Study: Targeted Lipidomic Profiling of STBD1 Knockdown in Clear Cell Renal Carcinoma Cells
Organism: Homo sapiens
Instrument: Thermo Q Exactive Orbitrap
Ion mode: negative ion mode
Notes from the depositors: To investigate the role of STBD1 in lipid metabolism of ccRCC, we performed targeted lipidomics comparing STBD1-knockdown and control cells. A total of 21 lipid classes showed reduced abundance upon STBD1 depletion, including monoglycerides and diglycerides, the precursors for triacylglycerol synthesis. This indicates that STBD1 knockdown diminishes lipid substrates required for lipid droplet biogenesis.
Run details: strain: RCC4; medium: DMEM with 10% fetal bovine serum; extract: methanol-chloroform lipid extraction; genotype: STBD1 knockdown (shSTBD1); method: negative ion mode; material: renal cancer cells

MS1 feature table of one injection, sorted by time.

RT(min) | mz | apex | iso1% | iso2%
20.40 | 308.9086 | 1.8e4 | - | -
20.40 | 654.7991 | 1.7e4 | - | -
20.40 | 393.8939 | 1.6e4 | - | -
20.43 | 367.9067 | 1.1e5 | 17 | -
20.43 | 636.8280 | 1.0e5 | - | -
20.43 | 308.9165 | 8.6e4 | - | -
20.43 | 444.8911 | 8.1e4 | - | -
20.43 | 772.8027 | 7.9e4 | - | -
20.43 | 704.8152 | 7.7e4 | - | -
20.43 | 249.9702 | 7.0e4 | - | -
20.43 | 706.8126 | 6.8e4 | - | -
20.43 | 376.9036 | 6.5e4 | - | -
20.43 | 638.8251 | 6.4e4 | - | -
20.43 | 435.8942 | 6.1e4 | - | -
20.43 | 469.9133 | 5.2e4 | - | -
20.43 | 333.9384 | 4.8e4 | - | -
20.43 | 401.9256 | 4.5e4 | - | -
20.43 | 595.8600 | 4.0e4 | - | -
20.43 | 639.8570 | 3.4e4 | - | -
20.43 | 663.8473 | 3.2e4 | - | -
20.43 | 526.8555 | 3.0e4 | - | -
20.43 | 976.7656 | 2.7e4 | - | -
20.43 | 203.9407 | 2.3e4 | - | -
20.43 | 900.7449 | 2.2e4 | - | -
20.43 | 597.8569 | 2.1e4 | - | -
20.43 | 856.7670 | 1.7e4 | - | -
20.43 | 526.2188 | 1.7e4 | - | -
20.45 | 782.8317 | 2.1e5 | - | -
20.45 | 374.9068 | 2.1e5 | - | -
20.45 | 850.8197 | 1.4e5 | - | -
20.45 | 239.9491 | 1.2e5 | - | -
20.45 | 439.8887 | 1.1e5 | - | -
20.45 | 507.8761 | 9.4e4 | - | -
20.45 | 643.8509 | 9.2e4 | - | -
20.45 | 503.8819 | 7.5e4 | - | -
20.45 | 225.8970 | 6.6e4 | - | -
20.45 | 537.9012 | 6.2e4 | - | -
20.45 | 264.0303 | 6.2e4 | - | -
20.45 | 575.8635 | 6.1e4 | - | -
20.45 | 730.8181 | 5.8e4 | - | -
20.45 | 840.7904 | 5.7e4 | - | -
20.45 | 673.8750 | 5.4e4 | - | -
20.45 | 241.9462 | 4.6e4 | - | -
20.45 | 594.8432 | 4.5e4 | - | -
20.45 | 774.8004 | 4.3e4 | - | -
20.45 | 512.1665 | 4.1e4 | - | -
20.45 | 571.8693 | 4.0e4 | - | -
20.45 | 842.7876 | 3.7e4 | - | -
20.45 | 707.8438 | 3.7e4 | - | -
20.45 | 387.1149 | 3.6e4 | - | -
20.45 | 430.9259 | 3.4e4 | - | -
20.45 | 453.9410 | 3.1e4 | - | -
20.45 | 341.1092 | 3.0e4 | - | -
20.45 | 247.9828 | 3.0e4 | - | -
20.45 | 317.9656 | 2.0e4 | - | -
20.45 | 928.7917 | 1.7e4 | - | -
20.48 | 869.7141 | 1.7e5 | 54 | -
20.48 | 867.7163 | 1.7e5 | - | -
20.48 | 206.9723 | 1.4e5 | - | -
20.48 | 831.7794 | 1.3e5 | - | -
20.48 | 468.8971 | 1.3e5 | - | -
20.48 | 711.8381 | 1.2e5 | - | -
20.48 | 918.8069 | 1.1e5 | 41 | -
20.48 | 371.9011 | 8.0e4 | - | -
20.48 | 211.8268 | 7.9e4 | - | -
20.48 | 213.8254 | 7.5e4 | - | -
20.48 | 779.8265 | 6.7e4 | - | -
20.48 | 402.8851 | 6.4e4 | - | -
20.48 | 1054.7823 | 6.4e4 | - | -
20.48 | 605.8896 | 6.1e4 | - | -
20.48 | 222.7909 | 5.9e4 | - | -
20.48 | 400.9095 | 5.6e4 | - | -
20.48 | 1022.8474 | 5.6e4 | - | -
20.48 | 1012.7958 | 5.6e4 | - | -
20.48 | 662.8315 | 5.3e4 | - | -
20.48 | 847.8123 | 4.8e4 | - | -
20.48 | 215.8243 | 4.6e4 | - | -
20.48 | 908.7777 | 4.3e4 | - | -
20.48 | 877.8368 | 3.7e4 | - | -
20.48 | 978.7591 | 3.7e4 | - | -
20.48 | 1112.7429 | 3.3e4 | - | -
20.48 | 233.9302 | 3.0e4 | - | -
20.48 | 910.7761 | 3.0e4 | - | -
20.48 | 266.7408 | 2.8e4 | - | -
20.48 | 224.7901 | 2.6e4 | - | -
20.48 | 983.7881 | 2.5e4 | - | -
20.48 | 257.1393 | 2.4e4 | - | -
20.48 | 588.8732 | 2.4e4 | - | -
20.48 | 756.8257 | 2.3e4 | - | -
20.48 | 206.9420 | 2.2e4 | - | -
20.48 | 225.1130 | 2.1e4 | - | -
20.48 | 420.8412 | 2.1e4 | - | -
20.48 | 596.8412 | 1.8e4 | - | -
20.48 | 205.9880 | 1.8e4 | - | -
20.50 | 604.8722 | 1.9e5 | - | -
20.50 | 672.8596 | 1.6e5 | - | -
20.50 | 740.8472 | 1.5e5 | - | -
20.50 | 536.8844 | 1.3e5 | - | -
20.50 | 808.8346 | 1.2e5 | - | -
20.50 | 876.8225 | 1.2e5 | - | -
